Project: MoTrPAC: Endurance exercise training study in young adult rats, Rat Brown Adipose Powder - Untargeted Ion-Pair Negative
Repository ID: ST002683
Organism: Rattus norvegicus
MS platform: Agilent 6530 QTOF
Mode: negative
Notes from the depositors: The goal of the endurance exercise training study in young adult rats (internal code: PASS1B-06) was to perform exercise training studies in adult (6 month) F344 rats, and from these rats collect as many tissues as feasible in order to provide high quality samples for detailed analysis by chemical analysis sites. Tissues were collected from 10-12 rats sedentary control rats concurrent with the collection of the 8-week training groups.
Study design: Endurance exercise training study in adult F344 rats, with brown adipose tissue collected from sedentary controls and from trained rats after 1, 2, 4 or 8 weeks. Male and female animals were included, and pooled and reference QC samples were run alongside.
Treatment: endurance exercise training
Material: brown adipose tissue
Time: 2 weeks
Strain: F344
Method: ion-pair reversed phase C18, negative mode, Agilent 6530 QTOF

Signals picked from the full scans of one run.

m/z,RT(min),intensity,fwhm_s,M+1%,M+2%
571.373,16.61,4.3e3,6,31,-
848.562,16.61,3.7e3,11,-,-
62.988,16.61,2.2e3,29,-,-
716.459,16.61,2.0e3,13,-,-
572.313,16.65,2.6e3,10,55,-
295.264,16.66,6.7e3,7,21,-
844.586,16.71,2.2e3,11,-,-
417.323,16.74,8.9e3,7,27,-
415.324,16.78,2.6e3,8,-,-
843.577,16.79,3.7e3,21,-,-
544.281,16.81,5.4e3,25,-,-
333.281,16.81,4.8e3,7,31,-
633.362,16.81,2.4e3,6,-,-
721.315,16.83,6.1e3,7,48,-
806.292,16.83,6.1e3,5,36,-
891.270,16.83,4.4e3,6,39,-
976.247,16.83,3.4e3,6,40,-
1061.225,16.83,2.7e3,6,48,-
1146.203,16.83,2.3e3,5,-,-
365.268,16.84,2.1e3,7,-,-
369.301,16.88,2.4e3,6,-,-
793.534,16.91,2.6e3,24,-,-
610.410,16.91,2.5e3,9,51,-
485.281,16.91,2.0e3,7,-,-
577.374,16.93,9.6e3,6,32,-
613.384,16.93,6.8e3,7,-,-
484.278,16.93,3.6e3,14,-,-
662.353,16.93,3.4e3,6,-,-
792.522,16.96,3.3e3,23,-,-
359.295,17.03,3.7e3,5,-,-
945.488,17.03,3.2e3,5,-,-
923.506,17.04,1.1e4,6,56,-
465.176,17.04,7.5e3,8,20,45
671.521,17.04,7.1e3,5,37,-
674.496,17.04,4.0e3,6,52,-
463.289,17.04,2.7e3,7,-,-
535.223,17.04,2.0e3,7,-,-
447.271,17.06,8.3e3,8,37,-
453.219,17.06,5.6e3,8,26,-
613.560,17.06,5.1e3,8,42,-
1011.859,17.06,3.7e3,12,88,-
1029.875,17.06,3.4e3,9,92,48
983.817,17.06,3.2e3,8,70,-
532.248,17.06,3.1e3,8,-,-
895.771,17.06,3.0e3,5,62,-
462.201,17.06,2.4e3,7,-,-
572.312,17.13,4.0e3,8,36,-
615.535,17.13,3.2e3,5,-,-
593.551,17.13,2.3e3,5,-,-
394.258,17.16,7.7e3,6,30,-
391.284,17.16,7.6e3,6,31,-
977.912,17.16,5.3e3,6,85,37
668.403,17.16,3.4e3,7,-,-
605.407,17.16,3.3e3,6,35,-
626.548,17.16,2.6e3,43,-,-
789.548,17.16,2.2e3,20,-,-
383.317,17.21,2.4e3,7,-,-
858.580,17.23,2.7e3,14,-,-
409.312,17.24,9.3e3,6,33,-
945.490,17.26,3.8e3,7,-,-
463.289,17.29,7.2e3,8,46,-
606.380,17.29,6.6e3,6,26,19
446.331,17.29,6.1e3,5,30,-
373.311,17.29,2.7e3,6,-,-
684.397,17.31,6.9e3,6,43,15
621.400,17.31,5.2e3,6,34,-
744.604,17.34,2.2e3,12,-,-
472.346,17.36,6.4e3,6,33,-
297.280,17.41,9.8e3,6,21,-
214.182,17.41,2.0e3,54,-,-
126.989,17.43,2.8e3,8,-,-
778.506,17.43,2.3e3,8,-,-
